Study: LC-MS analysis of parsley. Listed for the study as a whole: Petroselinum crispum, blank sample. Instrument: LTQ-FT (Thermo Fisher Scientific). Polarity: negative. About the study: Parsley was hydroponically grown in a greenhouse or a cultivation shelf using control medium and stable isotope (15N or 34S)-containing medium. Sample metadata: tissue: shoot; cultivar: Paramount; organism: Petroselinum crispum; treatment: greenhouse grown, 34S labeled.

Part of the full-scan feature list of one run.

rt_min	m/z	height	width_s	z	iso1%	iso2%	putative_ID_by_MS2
47.95	863.204	2.9e5	11	1	43	11
47.99	431.098	1.8e6	15	1	18	1
47.99	735.214	1.9e5	15	1	35	8
47.99	847.267	1.4e5	13	1	37	11
48.05	677.283	1.4e5	12	1	29	6
48.08	1081.248	1.8e5	22	1	59	17
48.08	523.183	1.5e5	13	1	22	-
48.12	467.214	3.7e5	13	1	18	3
48.15	651.156	1.2e6	17	1	25	5
48.15	607.167	4.0e5	10	1	25	6
48.20	605.151	7.9e6	50	1	27	-
48.20	975.721	3.3e5	46	1	16	-
48.20	1117.363	1.9e5	12	1	49	16
48.20	976.223	1.3e5	46	1	9	-
48.25	1300.795	4.3e5	46	1	21	-
48.40	974.215	1.4e6	46	1	53	-
48.40	1299.961	1.1e5	31	-	-	-
48.44	1299.282	1.1e7	18	1	62	22
48.44	1299.792	1.1e6	44	-	-	-
48.62	1121.300	1.3e5	24	1	64	23
48.65	1300.234	2.1e5	20	-	-	-
48.76	974.717	1.3e6	49	-	-	-
48.80	649.140	8.2e6	48	1	26	4
48.85	529.194	1.6e5	15	1	28	-
48.89	1314.295	3.8e5	12	2	127	-
48.89	1065.312	1.3e5	29	1	58	21
48.92	1329.297	2.8e6	11	1	67	23
48.92	989.222	5.0e5	12	2	92	-
48.92	1329.803	4.6e5	11	1	34	7
48.92	719.184	1.1e5	16	1	40	-
49.00	1004.227	2.8e5	21	2	107	-
49.00	1344.307	2.2e5	18	2	149	-
49.04	1359.305	2.8e6	52	1	68	-
49.08	635.161	2.6e6	54	1	26	5
49.08	1095.322	2.3e5	16	1	56	24
49.08	1359.812	1.5e5	32	1	48	-
49.11	625.308	3.3e5	19	1	29	5
49.28	1361.315	7.9e5	45	1	32	-
49.28	1359.238	1.4e5	22	-	-	-
49.32	679.150	7.1e6	49	1	28	5
49.32	1019.232	2.4e5	30	2	98	-
49.46	681.167	4.5e5	14	1	33	7
49.46	637.178	1.5e5	14	1	35	7
49.53	1107.283	1.2e6	17	1	50	18
49.53	383.135	8.4e5	17	1	15	1
49.53	855.257	6.1e5	12	1	39	9
49.53	1357.441	1.3e5	14	1	79	38
49.56	677.282	8.4e5	12	1	29	6
49.56	1105.415	2.0e5	12	1	60	21
49.56	1077.275	1.5e5	19	1	49	19
49.63	491.214	1.2e5	17	1	23	-
49.78	649.141	1.2e6	58	1	28	5
49.81	1415.303	3.1e5	17	1	69	35
49.81	681.167	1.2e5	12	-	-	-
49.87	1163.277	1.2e5	15	1	56	23
49.91	1471.292	4.0e5	13	1	86	29
49.91	587.141	2.1e5	20	1	30	5
49.91	1060.218	1.6e5	15	2	109	-
49.91	1471.794	1.3e5	11	2	275	-
49.95	735.140	1.0e7	19	1	34	7
49.95	647.161	2.9e6	20	1	28	4
49.95	1103.217	3.4e5	11	2	101	-
49.95	1385.293	1.8e5	22	1	70	25
50.06	511.147	1.6e5	19	1	27	-
50.09	605.152	7.5e5	59	1	28	-
50.09	663.193	4.7e5	14	1	30	5
50.15	821.215	2.5e5	15	1	38	10
50.26	1097.373	1.5e5	17	1	51	22
50.30	493.229	6.9e5	19	1	19	2
50.30	447.224	5.0e5	17	1	19	1
50.30	1183.374	1.1e5	13	1	62	25
50.34	467.214	1.9e5	15	1	20	-
50.37	711.308	6.0e5	19	1	28	5
50.37	691.152	3.6e5	16	1	25	5
50.37	489.198	1.2e5	16	1	24	-
50.37	667.319	1.2e5	21	1	34	-
50.53	270.049	1.6e5	8	-	-	-
50.57	1167.249	2.5e5	26	1	52	22
50.61	563.105	1.2e5	22	1	24	-
50.65	269.046	1.9e6	22	1	11	1
50.65	517.099	9.5e5	22	-	-	-
50.65	776.152	1.7e5	16	2	74	-
50.68	1035.202	6.5e6	16	1	53	15
50.68	473.109	1.2e6	22	1	19	2
50.68	1253.250	2.8e5	20	1	64	27
50.68	1294.261	1.7e5	13	2	145	-
50.72	269.046	1.9e6	9	1	11	1
50.72	1283.261	1.3e5	15	1	58	22
50.76	765.152	4.4e5	29	1	27	6
50.79	575.141	1.1e5	22	1	25	-
50.86	965.331	2.3e5	15	1	46	14
50.90	501.162	2.9e5	17	1	20	2
50.90	447.224	2.6e5	15	1	18	2
50.94	493.229	5.0e5	15	1	19	2
50.94	553.215	1.5e5	16	1	23	7
50.97	709.177	1.8e5	12	1	33	7
51.04	649.140	1.8e6	10	1	28	5
51.04	605.151	1.0e6	10	1	27	3
51.04	1299.291	1.6e5	8	1	67	23
51.07	489.198	1.1e5	19	1	19	-
51.17	735.177	4.6e5	17	1	29	5
51.17	1197.259	1.4e5	38	1	61	19
51.21	1065.216	5.8e5	15	1	49	15
51.21	691.188	1.3e5	17	1	32	6
51.25	1095.224	1.1e6	18	1	51	16
51.25	299.056	6.8e5	18	1	12	1
51.28	635.256	2.7e5	16	1	26	5
51.32	677.172	4.5e5	20	1	30	6
51.39	675.267	3.7e5	14	1	28	5
51.44	816.200	1.2e5	14	1	35	11
51.52	577.215	1.1e5	18	1	19	-
51.56	503.119	8.5e5	31	1	22	2
51.59	547.109	1.1e6	20	1	24	3
51.70	591.193	5.1e5	17	1	23	-
51.70	547.203	2.7e5	15	1	22	3
51.70	777.188	1.2e5	17	1	39	9
51.76	677.172	3.3e5	19	-	-	-
51.76	473.109	1.9e5	17	1	19	1
51.87	855.200	1.6e5	15	1	43	9
51.91	599.198	2.8e5	20	1	24	4
51.98	649.140	1.6e6	9	1	28	4
51.98	1299.291	1.3e5	9	1	68	21
52.24	493.229	1.0e6	24	1	19	2
52.24	447.224	8.5e5	24	1	17	1
52.24	651.157	3.4e5	17	1	28	5
52.28	605.151	1.3e6	15	1	27	4
52.28	1197.426	1.6e5	13	1	61	20
52.32	749.192	1.9e6	17	1	33	6
52.32	705.203	5.8e5	17	1	29	6
52.32	691.151	4.3e5	17	1	24	-
52.32	647.162	2.9e5	15	1	29	5
52.39	423.224	4.2e5	15	1	16	1
52.42	469.229	3.2e5	15	1	16	2
52.46	907.288	1.1e5	15	1	41	13
52.56	719.218	1.1e6	13	1	34	7
52.63	693.166	1.2e6	15	1	29	5
52.63	649.177	4.4e5	15	1	30	5
52.75	883.230	2.5e5	24	1	40	10
52.91	825.188	2.3e5	15	1	34	8
52.96	791.204	1.1e5	15	1	31	8
53.12	533.177	1.3e5	15	1	25	4
53.16	795.176	5.7e5	17	1	38	8
53.16	751.188	1.7e5	17	1	36	8
53.24	847.230	1.5e5	19	1	37	8
53.44	493.229	2.2e5	17	1	21	2
53.48	447.224	2.4e5	17	1	18	2
53.81	633.145	1.1e6	15	1	27	4
53.81	589.156	5.1e5	17	1	28	4
53.93	423.224	1.4e5	12	1	17	-
54.10	623.198	1.2e5	17	1	27	5
54.30	653.150	9.9e5	16	1	31	5
54.45	805.218	1.9e6	14	1	39	9
54.45	761.229	4.1e5	14	1	38	7
54.53	593.130	1.3e5	14	1	27	4
54.82	577.287	1.5e5	14	1	27	3
54.89	507.187	2.2e5	16	1	21	-
54.97	623.140	2.5e6	19	1	32	5
54.97	1247.290	1.3e5	12	1	64	23
55.01	649.140	7.7e5	10	1	26	5
55.01	605.152	3.3e5	10	1	25	3
55.05	683.162	1.2e5	15	1	31	8
55.13	471.129	7.6e5	20	1	23	2
55.17	1081.413	2.0e5	30	1	56	16
55.63	653.151	2.5e5	16	1	29	5
55.67	949.335	2.5e5	16	1	45	11
55.74	745.236	1.3e5	16	1	39	9
55.74	577.288	1.2e5	18	1	30	4
55.82	615.172	4.2e6	20	1	29	5
55.85	1173.309	8.8e5	16	1	59	19
55.89	513.140	1.5e6	25	1	26	-
55.96	557.130	9.0e6	22	1	28	5
55.96	1115.267	1.6e6	20	1	59	20
56.00	559.146	1.4e5	18	1	28	5
56.11	1029.269	2.9e5	16	1	56	16
56.15	471.130	6.7e5	24	1	23	2
56.32	1167.415	1.5e5	15	1	57	18
56.60	1231.856	1.4e5	11	1	41	-
56.63	1231.349	1.1e7	18	1	64	25
56.63	615.144	1.3e5	23	1	37	11
56.63	616.160	1.2e5	18	1	18	-
56.63	678.288	1.1e5	14	1	41	-
56.68	615.171	2.9e7	23	1	32	6
56.68	1335.363	1.4e5	16	1	68	32
56.68	719.184	1.3e5	16	1	33	12
56.75	1087.312	7.9e5	16	1	56	20
56.79	469.151	2.0e5	51	-	-	-
56.82	1173.306	7.3e6	11	1	58	18
56.86	471.130	8.6e5	27	1	22	2
56.86	1173.260	1.9e5	18	1	76	31
56.89	1029.270	1.2e6	16	1	59	19
56.89	1423.362	1.4e5	11	2	145	-
56.94	959.321	1.3e5	14	1	48	-
57.06	1116.222	1.9e5	29	1	55	-
57.09	1115.265	2.8e7	25	1	59	21
57.09	557.130	2.1e7	35	1	25	3
57.09	1115.771	2.3e5	22	1	26	6
57.13	557.118	1.5e5	27	-	-	-
57.13	558.123	1.3e5	15	-	-	-
57.17	513.140	5.8e6	33	1	23	-
57.20	1394.340	6.5e5	25	2	144	-
57.20	1115.218	4.4e5	23	-	-	-
57.20	1115.195	1.8e5	25	-	-	-
57.23	349.094	1.4e5	35	-	-	-
57.54	831.235	3.8e5	15	1	34	9
57.91	649.140	7.1e5	10	1	26	4
57.91	605.151	4.4e5	10	1	25	4	C28H29O15-
58.25	925.480	1.8e5	16	1	49	14
58.63	471.129	9.5e5	20	1	23	2
58.76	733.197	1.1e6	17	1	34	6
58.76	689.208	4.5e5	20	1	32	6
59.27	615.171	6.0e5	21	1	28	4
59.32	933.319	1.3e5	16	1	52	14
59.49	689.208	1.3e5	19	1	30	6
59.85	1115.263	2.7e5	92	1	56	18
59.85	981.305	1.7e5	16	1	52	16
59.94	513.140	6.1e5	23	1	26	-
59.94	557.130	5.6e5	23	1	27	3
60.11	649.141	2.5e5	16	1	28	5
60.11	605.151	1.5e5	18	1	24	4
60.47	1029.267	1.9e5	78	1	54	17
61.93	855.385	1.8e5	17	1	37	9
61.98	649.140	2.1e5	14	1	27	4
61.98	605.151	1.3e5	14	1	27	4
62.65	649.140	1.2e5	11	1	26	5
63.48	1034.489	1.2e5	27	1	49	14
63.73	649.140	1.3e5	12	1	27	5
64.30	926.447	4.0e5	17	1	46	10
64.30	924.452	1.7e5	17	1	47	-
64.35	1004.479	1.3e5	31	1	49	13
64.63	649.140	1.5e6	11	1	28	5
64.63	605.151	8.7e5	11	1	26	4
65.61	693.333	5.8e5	17	1	32	6
65.61	647.328	1.2e5	17	1	31	5
65.70	649.140	3.9e5	11	1	28	5
65.70	605.151	2.6e5	11	1	26	3
67.05	649.140	1.6e5	12	1	28	4
67.05	605.151	1.3e5	12	1	26	4
67.54	649.140	1.3e6	11	1	30	6
67.54	605.151	9.6e5	11	1	27	4
68.41	649.140	3.1e5	9	1	27	5
68.41	605.151	2.4e5	9	1	25	4
68.70	649.140	7.7e5	9	1	27	5
68.70	605.150	6.9e5	9	1	26	4
68.96	649.140	4.6e5	13	1	28	5
69.01	605.151	4.1e5	13	1	26	4
71.63	649.140	1.1e6	14	1	30	5
71.63	605.151	1.0e6	14	1	28	4
72.12	721.364	1.6e6	17	1	38	9
72.12	675.360	3.1e5	23	1	34	6
73.34	531.281	1.2e6	19	1	26	3
73.34	485.276	1.5e5	19	1	24	2
73.42	737.353	1.2e5	17	1	41	10
73.51	721.364	2.0e5	20	1	30	8
73.67	251.071	2.4e6	27	1	9	1
74.24	293.176	5.0e5	18	1	12	1
74.65	649.140	1.0e6	11	1	29	5
74.65	605.151	9.5e5	11	1	27	4
74.93	474.262	1.5e5	23	1	20	2
75.87	649.140	6.2e5	11	1	28	5
75.87	605.151	5.9e5	11	1	26	3
75.92	727.239	7.8e5	19	1	43	10
76.10	641.354	1.5e5	61	1	36	6
76.40	723.380	3.6e5	21	1	36	7
76.69	562.315	3.7e5	21	1	28	3
77.33	605.151	4.3e5	12	1	27	4
77.33	649.140	3.7e5	12	1	30	5
78.01	533.297	1.2e5	22	1	25	3
78.06	605.151	7.1e5	11	1	27	4
78.06	649.140	6.1e5	11	1	29	5
78.37	476.278	6.5e5	22	1	21	1
79.51	699.380	8.0e5	20	1	34	7
79.51	653.375	2.6e5	23	1	31	5
79.70	476.278	8.6e5	23	1	22	1
80.60	564.330	8.4e5	26	1	28	4
81.14	559.312	6.0e5	21	1	30	4
81.14	513.307	1.2e5	21	1	26	3
81.39	699.380	1.4e5	21	1	32	6
82.00	504.310	1.6e5	25	1	21	3
82.04	564.330	1.5e6	25	1	28	4
82.04	1083.664	1.1e5	19	1	53	15
82.31	559.312	1.7e5	24	1	28	3
82.36	605.151	2.9e5	11	1	26	4
82.36	649.141	1.8e5	11	1	28	4
83.16	431.244	1.4e6	29	1	22	2
83.54	452.278	1.0e6	24	1	18	1
83.67	605.151	2.2e5	11	1	25	3
83.67	649.141	1.3e5	11	1	26	5
84.00	431.244	2.1e5	26	1	23	2
86.26	561.328	1.2e5	21	1	28	4
86.46	605.151	1.5e5	12	1	28	4
86.87	605.151	1.6e5	12	1	26	4
87.10	540.330	1.3e6	28	1	27	3
87.10	480.310	1.4e5	31	1	23	2
91.95	869.489	1.5e5	65	1	48	11
92.00	915.495	1.7e5	49	1	48	13
95.24	679.406	1.0e6	38	1	40	9
95.38	725.412	6.4e5	29	1	40	9
95.93	737.411	3.0e5	21	1	42	9
99.42	919.520	1.5e5	27	1	57	15
99.47	681.422	1.1e5	35	1	39	7
100.15	821.468	3.7e5	13	1	47	9
100.67	707.437	4.5e5	21	1	38	7
100.71	753.443	6.0e5	21	1	43	10
100.71	821.470	2.0e5	13	1	40	11
100.93	765.443	2.5e5	18	1	42	9
101.62	807.490	7.3e5	13	1	44	10
101.92	963.626	1.3e5	47	1	51	13
102.31	805.475	2.2e5	10	1	44	4
102.31	759.469	1.2e5	13	1	42	8
103.05	999.864	1.1e5	156	-	-	-
104.34	907.543	1.7e5	27	1	50	14
104.43	953.547	1.8e6	29	1	56	17
104.92	999.864	1.1e5	32	-	-	-
105.14	605.150	1.3e6	10	1	26	4
105.14	703.060	2.2e5	10	1	26	5
